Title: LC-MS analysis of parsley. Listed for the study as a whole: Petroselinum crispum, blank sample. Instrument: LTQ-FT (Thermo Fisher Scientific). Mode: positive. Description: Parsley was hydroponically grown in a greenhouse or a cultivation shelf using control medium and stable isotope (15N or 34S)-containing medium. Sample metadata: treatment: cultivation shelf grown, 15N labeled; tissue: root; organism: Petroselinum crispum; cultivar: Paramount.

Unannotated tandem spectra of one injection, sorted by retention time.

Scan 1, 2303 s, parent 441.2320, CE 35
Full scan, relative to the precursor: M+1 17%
423.3630 100
431.8993 4

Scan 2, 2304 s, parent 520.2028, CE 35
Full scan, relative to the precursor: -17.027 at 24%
161.0635 36
202.9439 24
317.2426 14
323.2451 15
340.3697 19
340.9968 100
484.6644 20
485.3353 45
501.6824 17
502.4137 26

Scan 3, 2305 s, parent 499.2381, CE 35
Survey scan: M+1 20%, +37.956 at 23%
161.1122 21
325.2772 12
337.1545 22
411.2954 15
443.1008 13
453.2641 56
463.2148 42
481.3378 100
485.9214 16
488.5136 23

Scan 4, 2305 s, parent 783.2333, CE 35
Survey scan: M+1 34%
459.3152 57
603.2941 61
621.5064 92
642.1673 76
662.6066 50
735.1778 52
739.6141 59
757.1458 61
764.5189 99
765.4725 100

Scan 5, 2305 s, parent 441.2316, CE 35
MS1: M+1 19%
193.1784 4
367.7613 7
395.3644 6
423.2803 100

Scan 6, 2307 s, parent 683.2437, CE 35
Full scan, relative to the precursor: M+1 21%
251.2213 100
311.2615 6
355.3096 5
365.1345 18
382.6640 34
383.3876 14
545.1365 30
651.4052 13
661.4059 4
665.2974 19

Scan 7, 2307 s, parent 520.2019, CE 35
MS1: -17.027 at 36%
161.0536 37
203.1367 9
237.0780 10
325.0846 12
339.6523 8
340.8250 100
431.2507 13
485.2039 34
501.3362 17
502.4623 21

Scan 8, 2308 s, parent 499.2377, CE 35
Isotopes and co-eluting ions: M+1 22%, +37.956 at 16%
277.0654 25
320.8224 11
325.1878 18
337.0382 23
376.6592 12
377.3488 16
399.0712 11
453.4174 28
463.0461 36
481.2519 100

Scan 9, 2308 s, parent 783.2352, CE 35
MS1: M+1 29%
247.3105 18
409.2600 18
459.3680 41
571.3663 16
603.1613 22
621.5023 93
673.3616 24
750.9324 17
764.4416 23
765.4525 100

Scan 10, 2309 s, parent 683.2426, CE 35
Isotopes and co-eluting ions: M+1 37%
251.1200 100
311.2075 5
365.2243 27
381.7234 6
383.1771 38
544.7480 10
545.3538 21
651.3250 15
664.3738 6
665.3669 10

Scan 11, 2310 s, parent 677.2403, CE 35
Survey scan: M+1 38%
485.5139 28
515.4440 20
547.3726 30
628.7109 19
633.6661 39
635.4684 30
641.4108 81
644.2720 20
658.4995 24
659.4299 100

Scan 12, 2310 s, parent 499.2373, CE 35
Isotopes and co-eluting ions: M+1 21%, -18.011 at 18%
276.9548 30
283.2195 12
319.0280 12
320.9402 14
325.3033 17
377.3533 15
463.3775 20
480.7018 21
481.3599 100
490.3662 14

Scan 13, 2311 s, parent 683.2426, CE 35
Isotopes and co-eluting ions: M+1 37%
251.1172 100
252.2098 22
365.1993 21
383.0977 32
384.1083 10
545.0843 35
545.9396 7
651.3640 10
652.3024 16
665.2892 21

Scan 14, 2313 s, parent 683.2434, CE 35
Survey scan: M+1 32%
250.2791 8
251.2458 100
365.0997 15
382.2032 12
383.0544 21
544.2239 8
545.3614 22
651.4280 11
665.2367 12

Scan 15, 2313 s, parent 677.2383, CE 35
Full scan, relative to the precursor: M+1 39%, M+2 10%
285.3009 18
443.3369 21
495.6595 19
515.2392 62
615.6615 43
633.4350 97
641.5921 26
658.2150 37
659.2670 100
669.1573 21

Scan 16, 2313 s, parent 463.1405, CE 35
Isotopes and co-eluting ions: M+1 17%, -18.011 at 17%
211.1244 19
300.2682 5
301.1010 100
445.2809 5

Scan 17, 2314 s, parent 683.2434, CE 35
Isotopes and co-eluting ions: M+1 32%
251.1134 100
252.1275 11
365.2008 23
366.2128 5
382.9285 36
545.2951 23
546.2570 8
651.4113 12
665.5168 9
666.3125 6

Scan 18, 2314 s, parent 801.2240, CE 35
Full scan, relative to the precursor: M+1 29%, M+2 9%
286.0359 11
301.1107 100

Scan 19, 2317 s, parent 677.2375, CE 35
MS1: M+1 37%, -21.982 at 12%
429.3201 71
479.2349 82
514.1797 56
592.5994 73
601.7540 59
629.1386 85
632.7122 60
633.4235 69
658.2426 55
659.3115 100

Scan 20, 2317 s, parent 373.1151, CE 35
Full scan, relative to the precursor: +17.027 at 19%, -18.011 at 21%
179.0484 6
201.0446 6
211.1002 18
219.0293 19
284.2317 6
325.1539 10
327.1928 18
328.9094 4
343.1826 61
355.1965 100

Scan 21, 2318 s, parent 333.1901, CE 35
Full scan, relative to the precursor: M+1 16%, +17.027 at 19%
135.1142 16
144.9540 8
155.0508 5
162.9286 8
201.1574 7
249.2209 6
261.1336 20
279.1970 50
297.1936 81
315.2047 100

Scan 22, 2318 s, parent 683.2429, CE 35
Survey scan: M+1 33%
251.1607 100
252.2569 26
365.0319 13
366.1511 10
383.2037 46
545.2106 36
546.1382 16
649.3498 20
651.3679 14
666.0152 8

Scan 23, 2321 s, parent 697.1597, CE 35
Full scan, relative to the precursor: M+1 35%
287.1381 100
359.2192 7
449.3521 11
520.4323 9
534.8356 40
535.4396 55
661.3323 23
668.1848 9
678.3004 12
679.2960 15

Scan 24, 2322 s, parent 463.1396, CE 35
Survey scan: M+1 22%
211.0888 21
301.1055 100
445.3606 4

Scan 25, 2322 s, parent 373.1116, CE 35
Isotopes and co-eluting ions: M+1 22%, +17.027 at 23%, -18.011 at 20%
179.1169 8
197.0071 19
211.1390 20
218.9514 12
325.2740 14
327.2887 23
343.1420 46
354.3636 24
355.2975 100
364.0073 11

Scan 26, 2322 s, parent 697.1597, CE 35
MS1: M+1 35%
287.1714 82
288.1278 23
521.3339 23
535.1817 100
536.2842 30
565.3626 18
603.6675 12
663.3618 14
679.3257 32
680.5834 15

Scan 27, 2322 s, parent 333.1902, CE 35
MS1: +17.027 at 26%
127.0374 6
135.0865 17
144.9677 6
155.0349 11
201.0984 5
243.2423 7
261.2084 22
279.1130 46
297.1091 76
315.1105 100

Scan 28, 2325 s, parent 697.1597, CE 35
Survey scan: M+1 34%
287.1137 78
535.1513 100
632.6569 5
674.0210 5
678.4534 13

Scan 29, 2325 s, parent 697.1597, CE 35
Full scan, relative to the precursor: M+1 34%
287.0464 91
288.1932 18
524.0230 10
535.1450 100
536.2668 42
566.0955 11
643.9675 19
674.9955 15
679.3217 47
680.4850 25

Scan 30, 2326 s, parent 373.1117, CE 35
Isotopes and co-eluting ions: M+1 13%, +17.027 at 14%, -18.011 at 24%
211.1649 13
219.1425 8
311.2370 7
325.1962 7
327.2181 19
343.0738 23
354.2521 13
355.2751 100
363.2778 7
364.0051 18

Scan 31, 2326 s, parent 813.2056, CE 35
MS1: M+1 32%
271.1103 100
433.3680 32
519.3394 45
651.1279 81
663.1779 46
681.1601 34
766.5297 33
769.3631 34
781.5075 30
786.3824 50

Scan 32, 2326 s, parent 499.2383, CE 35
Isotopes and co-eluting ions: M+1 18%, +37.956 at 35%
317.2968 5
321.1850 4
335.2802 9
337.1584 45
339.1728 7
455.3696 5
465.2509 27
482.6639 10
483.3906 100

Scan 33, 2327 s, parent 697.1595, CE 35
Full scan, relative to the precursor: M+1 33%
287.1722 100
449.1787 12
521.4361 7
534.6402 15
535.2467 100
565.2195 8
633.4003 6
651.3251 6
678.2701 16
679.3405 18

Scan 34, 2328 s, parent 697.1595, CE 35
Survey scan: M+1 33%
287.1111 100
288.0837 24
517.0358 11
527.4548 12
535.1520 73
536.2587 38
651.7304 11
665.0234 13
679.2351 31
685.7831 11

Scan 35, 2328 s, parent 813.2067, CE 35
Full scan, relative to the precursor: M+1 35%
270.9958 62
415.0430 18
433.2707 36
519.1968 59
651.1324 100
663.2668 30
681.2950 52
782.5487 32
795.0199 81
795.7393 41

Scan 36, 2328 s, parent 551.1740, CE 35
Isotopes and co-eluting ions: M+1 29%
230.8977 47
248.8380 44
302.9846 29
321.0750 31
338.9185 65
388.9801 83
406.9874 100
424.8383 78
497.1559 21
533.2883 19

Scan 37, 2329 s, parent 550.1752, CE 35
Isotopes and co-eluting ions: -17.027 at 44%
231.1200 50
248.8702 37
303.1125 30
321.1276 25
338.9656 90
389.0792 94
406.4509 21
407.1410 100
425.0286 56
496.9376 28

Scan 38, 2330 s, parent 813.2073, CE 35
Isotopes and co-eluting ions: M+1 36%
270.9787 23
313.0338 12
415.2743 13
433.2462 34
519.1721 38
651.1131 100
681.2516 28
777.4998 11
794.9076 30
795.5745 21

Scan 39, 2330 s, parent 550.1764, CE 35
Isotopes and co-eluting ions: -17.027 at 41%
230.9586 55
248.8555 36
303.1221 40
320.9126 29
339.0684 67
389.0120 81
406.4172 19
407.1165 100
424.8842 83
497.0129 25

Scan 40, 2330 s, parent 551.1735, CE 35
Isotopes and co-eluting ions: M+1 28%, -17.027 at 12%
230.9515 76
248.8578 54
303.0293 41
321.0186 34
339.0525 66
389.0043 100
406.3864 32
407.1342 97
424.7872 94
497.0198 36

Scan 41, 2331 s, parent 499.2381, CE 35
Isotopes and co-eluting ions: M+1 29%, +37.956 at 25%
337.2559 9
338.9874 32
369.3290 11
453.2901 27
455.1376 16
463.2309 28
471.2802 8
481.2747 100
487.4283 12
490.4702 11

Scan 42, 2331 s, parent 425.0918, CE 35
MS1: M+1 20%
231.0137 23
248.8180 14
263.1073 9
302.9930 14
349.0864 11
353.1779 10
363.0138 10
389.0983 35
406.4797 30
407.1449 100

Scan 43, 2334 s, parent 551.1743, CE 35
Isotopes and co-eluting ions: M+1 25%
230.9382 53
248.7599 34
303.1554 29
320.9209 29
338.9235 67
375.1992 18
389.0254 65
406.9752 100
424.8440 75
496.9899 18

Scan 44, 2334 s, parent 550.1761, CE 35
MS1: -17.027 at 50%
231.0202 76
248.9694 50
302.8863 46
321.0009 32
339.1462 88
374.0133 22
389.1317 91
407.1148 100
424.8680 86
497.0468 37

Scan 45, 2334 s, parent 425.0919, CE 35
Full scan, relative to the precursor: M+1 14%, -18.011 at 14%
230.8939 22
263.0673 8
295.1638 9
303.0276 11
361.1329 7
363.2555 6
388.9984 25
406.4300 29
407.2379 100
415.2655 12

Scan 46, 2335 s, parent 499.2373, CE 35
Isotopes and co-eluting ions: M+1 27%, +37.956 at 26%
267.1389 11
320.8530 25
333.2061 15
337.3369 17
343.3026 15
369.2909 13
453.2714 28
463.3712 25
481.1722 100
490.5156 15

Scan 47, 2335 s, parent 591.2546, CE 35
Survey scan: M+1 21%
251.1305 100
297.1767 6
329.0104 5
365.0577 22
381.9059 10
382.9020 62
459.3239 27
545.1550 66
572.1548 5
573.2840 20

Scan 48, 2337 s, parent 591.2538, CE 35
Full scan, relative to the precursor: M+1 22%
250.0374 6
251.1047 100
365.0983 30
379.4480 7
381.8139 5
383.2172 52
459.3683 18
545.0806 85
559.4332 5
573.3146 19

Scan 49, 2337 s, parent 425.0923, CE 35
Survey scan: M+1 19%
263.2023 14
295.2717 16
301.8069 10
303.1678 14
379.1763 9
380.9789 17
389.1109 20
407.1551 100
415.4298 10
416.3186 14

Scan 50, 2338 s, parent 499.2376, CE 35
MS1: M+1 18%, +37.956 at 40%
337.1851 15
343.2568 21
351.2322 20
369.2610 17
452.1624 21
455.2093 22
462.8720 21
463.4894 34
481.2813 100
490.1872 47

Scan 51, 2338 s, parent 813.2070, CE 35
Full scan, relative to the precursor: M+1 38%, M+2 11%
271.0719 86
433.1252 85
434.2702 41
519.3842 30
595.1896 51
596.1934 31
651.3240 100
681.2593 51
795.2589 63
796.2955 37

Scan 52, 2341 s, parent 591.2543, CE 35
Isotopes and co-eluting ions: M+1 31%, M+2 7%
247.3039 5
251.1875 100
365.1567 39
379.3245 4
382.3472 24
383.1511 72
459.3705 12
545.1109 93
559.4368 4
573.3094 14

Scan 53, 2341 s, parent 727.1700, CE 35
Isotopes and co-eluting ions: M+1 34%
271.2224 42
317.0110 30
433.3926 32
479.3232 56
565.3651 100
594.3905 38
656.7191 33
665.5711 51
690.5035 32
709.4116 31

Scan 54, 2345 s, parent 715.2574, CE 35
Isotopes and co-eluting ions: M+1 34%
279.1779 41
311.2003 100
323.1729 64
340.9936 38
405.2845 21
599.8217 59
678.6520 82
679.2635 79
680.0486 84
696.3859 28

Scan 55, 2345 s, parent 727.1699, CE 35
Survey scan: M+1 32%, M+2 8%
317.1183 79
433.3322 37
565.1601 100
607.2493 31
623.6512 32
653.5452 35
690.3326 35
693.9431 46
708.3431 76
709.3669 44

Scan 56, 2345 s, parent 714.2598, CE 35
323.0898 10
340.9942 15
399.2988 13
489.5135 8
527.6159 7
551.7657 10
605.3008 11
677.8177 8
679.0793 100
695.3063 23

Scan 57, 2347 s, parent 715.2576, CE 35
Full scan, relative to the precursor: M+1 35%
251.0221 7
311.1176 18
323.2874 15
341.1345 13
633.2963 6
660.4810 6
661.3986 4
678.9683 100
679.8774 19

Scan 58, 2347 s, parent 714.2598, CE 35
311.0845 17
504.1825 7
533.2258 8
584.4700 7
670.1718 10
677.2652 8
678.4440 13
679.1074 100
692.6017 8
696.1772 26

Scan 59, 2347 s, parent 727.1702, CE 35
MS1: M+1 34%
317.1759 100
424.3832 26
433.1346 27
479.0682 33
565.1694 60
605.4180 22
682.3771 30
696.1392 25
708.2119 38
709.3306 99

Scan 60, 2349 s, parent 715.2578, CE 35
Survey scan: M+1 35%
311.1676 27
323.2103 12
340.6958 14
341.3055 15
559.2446 13
584.6280 7
613.4742 6
678.3694 25
679.1069 100
680.1212 18
